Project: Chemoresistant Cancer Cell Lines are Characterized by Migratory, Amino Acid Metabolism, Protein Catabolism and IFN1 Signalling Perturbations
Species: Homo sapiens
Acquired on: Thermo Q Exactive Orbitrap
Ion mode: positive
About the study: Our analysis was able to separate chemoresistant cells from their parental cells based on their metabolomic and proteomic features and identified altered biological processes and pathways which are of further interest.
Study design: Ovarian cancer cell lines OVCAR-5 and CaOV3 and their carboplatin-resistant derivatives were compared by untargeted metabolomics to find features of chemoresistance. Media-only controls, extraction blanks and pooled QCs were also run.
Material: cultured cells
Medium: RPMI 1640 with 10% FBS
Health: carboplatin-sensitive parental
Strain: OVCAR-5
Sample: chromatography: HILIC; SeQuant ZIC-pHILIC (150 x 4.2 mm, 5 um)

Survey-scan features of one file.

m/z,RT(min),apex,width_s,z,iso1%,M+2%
816.5729,3.04,1.2e6,10,1,47,-
570.4725,3.04,1.2e6,9,-,-,-
908.6176,3.04,9.5e5,4,-,-,-
771.5091,3.04,6.5e5,10,-,-,-
852.5581,3.05,2.2e6,8,1,48,-
801.5520,3.05,2.2e6,8,-,-,-
802.5561,3.05,2.0e6,7,-,-,-
1210.8149,3.05,1.4e6,6,1,87,-
766.4012,3.05,1.3e6,6,-,-,-
878.5738,3.05,1.0e6,9,-,-,-
144.9341,3.05,9.9e5,10,-,-,-
144.9667,3.05,9.4e5,11,-,-,-
934.6403,3.07,3.5e6,8,1,84,-
708.5107,3.07,2.2e6,7,1,49,-
586.4391,3.08,2.4e6,9,-,-,-
674.4619,3.08,2.3e6,10,-,-,-
990.6645,3.08,1.5e6,6,1,53,-
401.3248,3.08,9.8e5,4,-,-,-
603.5369,3.08,9.4e5,9,-,-,-
132.7580,3.08,6.3e5,7,-,-,-
768.4021,3.08,6.2e5,6,-,-,-
610.5396,3.10,3.0e6,10,1,54,-
530.4786,3.10,1.7e6,10,-,-,-
387.3305,3.10,1.5e6,14,-,-,-
748.5254,3.10,1.4e6,8,-,-,-
551.5044,3.10,1.2e6,9,-,-,-
537.1673,3.10,1.1e6,7,-,-,-
883.6047,3.10,1.1e6,6,-,-,-
374.2365,3.10,9.1e5,67,-,-,-
582.5100,3.10,8.4e5,6,-,-,-
436.3427,3.11,3.4e6,7,1,27,-
638.5710,3.11,3.1e6,14,1,42,-
536.1663,3.11,1.8e6,8,3,51,-
480.4054,3.11,1.5e6,11,-,-,-
716.5162,3.11,1.1e6,6,-,-,-
502.4470,3.11,9.0e5,12,-,-,-
548.3871,3.11,7.5e5,5,-,-,-
336.1808,3.11,6.0e5,10,-,-,-
170.1182,3.11,5.7e5,5,-,-,-
587.5438,3.13,3.0e6,18,-,-,-
618.3131,3.13,2.9e6,9,1,34,43
612.5555,3.13,2.4e6,12,1,45,-
798.5870,3.13,2.4e6,11,1,51,-
584.5244,3.13,2.3e6,15,-,-,-
611.1854,3.13,1.9e6,8,1,63,-
930.2687,3.13,1.6e6,13,-,-,-
1000.7849,3.13,1.5e6,6,-,-,-
587.4419,3.13,1.3e6,8,-,-,-
559.5113,3.13,1.2e6,6,-,-,-
408.3109,3.13,8.4e5,7,-,-,-
103.9592,3.13,6.3e5,6,-,-,-
610.1843,3.14,2.7e6,9,-,-,-
419.3154,3.14,2.3e6,8,-,-,-
558.5091,3.14,2.0e6,13,-,-,-
418.3529,3.14,1.8e6,19,-,-,-
429.3724,3.14,1.5e6,16,-,-,-
121.0285,3.14,1.0e6,12,-,-,-
675.4640,3.14,1.0e6,7,-,-,-
87.5110,3.16,2.3e6,5,-,-,-
724.5263,3.16,2.0e6,14,-,-,-
502.3165,3.16,1.7e6,14,-,-,-
750.5434,3.16,1.7e6,14,1,40,64
190.0501,3.16,1.0e6,12,-,-,-
87.1755,3.16,9.6e5,5,-,-,-
322.8672,3.16,8.6e5,7,-,-,-
770.6689,3.16,7.8e5,6,-,-,-
834.5952,3.18,2.3e6,19,-,-,-
820.6195,3.18,1.5e6,37,-,-,-
463.3784,3.18,1.5e6,12,-,-,-
322.8277,3.18,9.3e5,4,-,-,-
97.8203,3.18,6.3e5,9,-,-,-
832.5842,3.19,3.5e6,14,1,52,-
360.3192,3.19,2.9e6,20,-,-,-
403.2325,3.19,2.9e6,11,-,-,-
773.5831,3.19,2.3e6,27,-,-,-
432.3679,3.19,9.6e5,9,-,-,-
928.2724,3.19,8.9e5,11,-,-,-
792.5887,3.21,3.5e6,18,-,-,-
812.6140,3.21,3.5e6,41,-,-,-
341.3050,3.21,2.6e6,41,1,33,-
402.3447,3.21,2.4e6,17,-,-,-
244.1907,3.21,1.5e6,18,-,-,-
836.6109,3.21,1.3e6,10,-,-,-
739.6054,3.21,1.2e6,18,-,-,-
740.6163,3.21,1.2e6,20,-,-,-
209.1540,3.21,9.7e5,11,-,-,-
640.5843,3.21,7.2e5,15,-,-,-
648.4627,3.22,1.2e6,17,-,-,-
145.0031,3.22,1.1e6,24,-,-,-
87.6227,3.22,7.6e5,10,-,-,-
366.3728,3.22,7.5e5,7,-,-,-
806.5661,3.24,3.2e6,20,1,60,-
355.3682,3.24,2.9e6,21,1,29,-
436.3999,3.24,2.2e6,29,-,-,-
226.1801,3.24,2.1e6,16,-,-,-
748.6093,3.24,2.0e6,8,-,-,-
374.3264,3.24,2.0e6,18,-,-,-
726.6407,3.24,1.3e6,18,-,-,-
793.5916,3.25,2.3e6,13,-,-,-
354.3364,3.25,2.3e6,14,-,-,-
310.3105,3.25,1.3e6,15,-,-,-
434.3838,3.25,1.3e6,29,-,-,-
835.5981,3.25,1.2e6,14,-,-,-
85.8466,3.25,5.9e5,10,-,-,-
450.3791,3.27,2.8e6,20,1,39,-
320.3160,3.27,1.8e6,28,-,-,-
766.5719,3.27,1.7e6,21,-,-,-
742.5759,3.27,1.5e6,24,-,-,-
690.5436,3.28,2.6e6,22,-,-,-
776.5768,3.28,1.8e6,18,1,76,-
87.3971,3.28,1.7e6,40,-,-,-
87.1758,3.28,9.7e5,7,-,-,-
760.6410,3.28,7.9e5,10,-,-,-
299.2581,3.30,3.3e6,16,-,-,-
360.3466,3.30,2.8e6,19,-,-,-
336.3262,3.30,2.4e6,28,-,-,-
316.2846,3.30,2.3e6,15,-,-,-
615.5740,3.30,2.0e6,40,-,-,-
780.5508,3.30,1.8e6,16,-,-,-
711.5746,3.30,1.6e6,51,-,-,-
774.5904,3.31,2.0e6,17,-,-,-
811.6016,3.31,1.9e6,20,-,-,-
406.3505,3.31,1.2e6,28,-,-,-
343.3203,3.31,8.3e5,11,-,-,-
87.5115,3.33,3.4e6,38,-,-,-
373.2947,3.33,2.7e6,18,-,-,-
303.2894,3.33,1.8e6,20,-,-,-
391.3235,3.33,1.4e6,23,-,-,-
691.5379,3.33,1.3e6,48,-,-,-
340.3482,3.33,1.3e6,20,-,-,-
352.3213,3.33,1.3e6,13,-,-,-
736.5794,3.33,9.3e5,12,-,-,-
239.2368,3.33,6.7e5,5,-,-,-
796.6189,3.34,2.9e6,34,-,-,-
735.5669,3.34,2.7e6,36,-,-,-
716.5568,3.34,2.5e6,32,-,-,-
693.5609,3.34,1.6e6,29,-,-,-
324.8256,3.34,1.1e6,19,-,-,-
391.3416,3.36,3.4e6,30,-,-,-
422.3475,3.36,3.1e6,25,1,35,-
700.6273,3.36,2.6e6,48,1,67,-
698.6087,3.36,1.8e6,13,-,-,-
813.6169,3.36,1.7e6,23,-,-,-
167.0341,3.36,1.5e6,24,-,-,-
357.2999,3.36,1.5e6,14,-,-,-
378.3488,3.36,1.4e6,20,-,-,-
712.5826,3.36,1.2e6,24,-,-,-
334.3313,3.36,1.1e6,5,-,-,-
314.2768,3.36,5.5e5,7,-,-,-
355.2842,3.37,2.6e6,23,-,-,-
768.5328,3.37,2.3e6,19,-,-,-
800.6132,3.37,1.9e6,24,-,-,-
184.0744,3.37,9.1e5,32,-,-,-
322.8276,3.37,9.1e5,35,-,-,-
184.0670,3.37,8.9e5,12,-,-,-
87.2874,3.37,6.9e5,14,-,-,-
678.5031,3.39,3.3e6,27,-,-,-
271.2267,3.39,1.9e6,12,-,-,-
375.3105,3.39,1.7e6,24,-,-,-
297.2426,3.39,1.2e6,20,-,-,-
315.1742,3.40,3.1e6,50,-,-,-
675.5426,3.40,2.8e6,33,1,55,-
421.3174,3.40,1.8e6,14,-,-,-
708.5471,3.40,1.2e6,37,-,-,-
322.8671,3.40,9.7e5,10,-,-,-
754.5359,3.40,9.2e5,21,-,-,-
717.6161,3.40,9.2e5,7,-,-,-
551.5043,3.40,8.7e5,8,-,-,-
773.6237,3.42,3.2e6,43,-,-,-
354.2684,3.42,1.7e6,46,-,-,-
673.5970,3.42,1.6e6,42,-,-,-
356.2809,3.42,1.1e6,19,-,-,-
836.6133,3.42,9.0e5,18,-,-,-
281.2477,3.42,8.5e5,14,-,-,-
392.3404,3.43,1.4e6,23,-,-,-
359.1642,3.43,1.3e6,14,-,-,-
558.5083,3.43,1.2e6,5,-,-,-
503.7144,3.43,1.1e6,26,-,-,-
265.1798,3.43,8.3e5,16,-,-,-
362.2902,3.45,1.7e6,12,-,-,-
524.2988,3.45,1.7e6,14,-,-,-
306.3003,3.45,1.1e6,17,-,-,-
96.8267,3.45,5.6e5,8,-,-,-
432.3684,3.46,1.1e6,15,-,-,-
505.7122,3.46,1.0e6,41,-,-,-
330.2637,3.46,1.0e6,14,-,-,-
689.5624,3.46,7.9e5,14,-,-,-
246.1521,3.48,1.9e6,10,-,-,-
413.3244,3.48,1.1e6,8,-,-,-
630.5109,3.48,1.1e6,22,-,-,-
364.3055,3.49,9.7e5,8,-,-,-
787.5267,3.49,8.6e5,6,-,-,-
247.2268,3.51,3.4e6,19,1,19,-
345.1850,3.51,1.5e6,35,-,-,-
347.2792,3.51,1.3e6,14,-,-,-
797.6239,3.51,1.3e6,42,-,-,-
149.1324,3.51,6.4e5,4,-,-,-
599.3196,3.52,2.4e6,21,1,30,-
721.5905,3.52,1.8e6,5,-,-,-
347.1638,3.52,1.1e6,11,-,-,-
